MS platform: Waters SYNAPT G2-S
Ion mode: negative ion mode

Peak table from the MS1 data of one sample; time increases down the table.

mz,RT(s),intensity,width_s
409.176,464,3.4e2,15
385.214,464,3.2e2,15
194.922,464,2.8e2,64
279.611,469,4.6e2,28
323.183,469,3.9e2,73
240.909,469,3.4e2,81
465.096,469,1.3e2,23
441.244,473,9.1e2,23
339.159,473,4.2e2,28
399.227,473,1.7e2,25
532.855,473,1.6e2,33
102.948,477,4.0e2,76
289.613,481,4.8e2,41
150.915,481,4.3e2,108
172.990,481,3.5e2,60
335.219,481,1.5e2,36
485.270,485,9.8e2,15
192.927,485,4.5e2,84
190.927,485,4.0e2,169
200.857,485,1.5e2,32
174.863,489,3.0e2,76
199.849,489,2.7e2,76
313.235,492,6.4e2,25
395.242,492,3.1e2,31
136.891,492,2.7e2,53
248.079,492,2.1e2,28
327.213,492,2.0e2,40
656.871,492,1.6e2,28
134.060,492,1.5e2,28
118.933,497,3.3e2,68
344.861,497,1.8e2,36
146.938,501,4.3e2,43
295.134,501,3.8e2,36
381.227,501,1.5e2,33
430.798,501,1.2e2,40
271.226,505,6.7e2,16
266.148,505,5.6e2,96
353.173,505,3.2e2,23
600.846,505,2.7e2,69
473.274,509,5.8e2,28
306.913,509,2.7e2,61
251.131,514,1.1e3,28
187.941,514,3.5e2,40
349.201,514,3.2e2,25
367.210,514,2.3e2,53
309.170,517,6.6e2,56
283.133,517,3.2e2,23
263.131,517,1.7e2,35
267.143,520,2.8e2,65
398.881,520,2.6e2,101
343.245,525,1.0e3,25
174.864,525,4.6e2,48
437.215,525,4.3e2,16
146.922,525,3.7e2,60
279.160,529,3.2e2,53
260.913,529,3.2e2,116
305.172,533,1.0e3,13
192.908,533,2.0e2,36
311.165,537,1.1e3,105
396.885,537,8.0e2,116
269.209,542,6.0e2,36
407.181,545,7.7e2,37
192.929,545,3.5e2,28
770.725,545,2.8e2,15
464.872,545,2.0e2,73
841.687,545,1.8e2,28
435.199,549,4.8e2,15
333.130,549,2.7e2,43
328.899,553,6.3e2,121
365.228,553,3.1e2,32
309.150,557,3.0e2,32
842.628,557,2.0e2,28
172.990,562,4.4e2,64
294.827,562,3.7e2,37
196.900,562,2.8e2,53
256.844,565,1.1e3,33
620.835,565,7.0e2,32
766.750,565,6.5e2,28
300.809,565,6.4e2,37
656.871,565,5.6e2,60
394.884,565,4.6e2,77
353.196,565,4.1e2,63
720.766,565,3.1e2,25
294.179,565,3.0e2,53
538.876,565,2.9e2,25
774.698,565,2.4e2,20
377.266,570,9.7e2,32
494.813,570,9.0e2,57
199.850,570,7.5e2,44
100.925,570,6.3e2,69
326.899,570,4.9e2,85
104.954,570,4.2e2,77
368.791,570,3.6e2,45
620.756,570,3.5e2,28
688.735,570,3.5e2,32
154.947,570,3.5e2,185
439.266,570,3.1e2,20
682.796,570,3.1e2,65
810.748,570,3.0e2,32
824.709,570,3.0e2,28
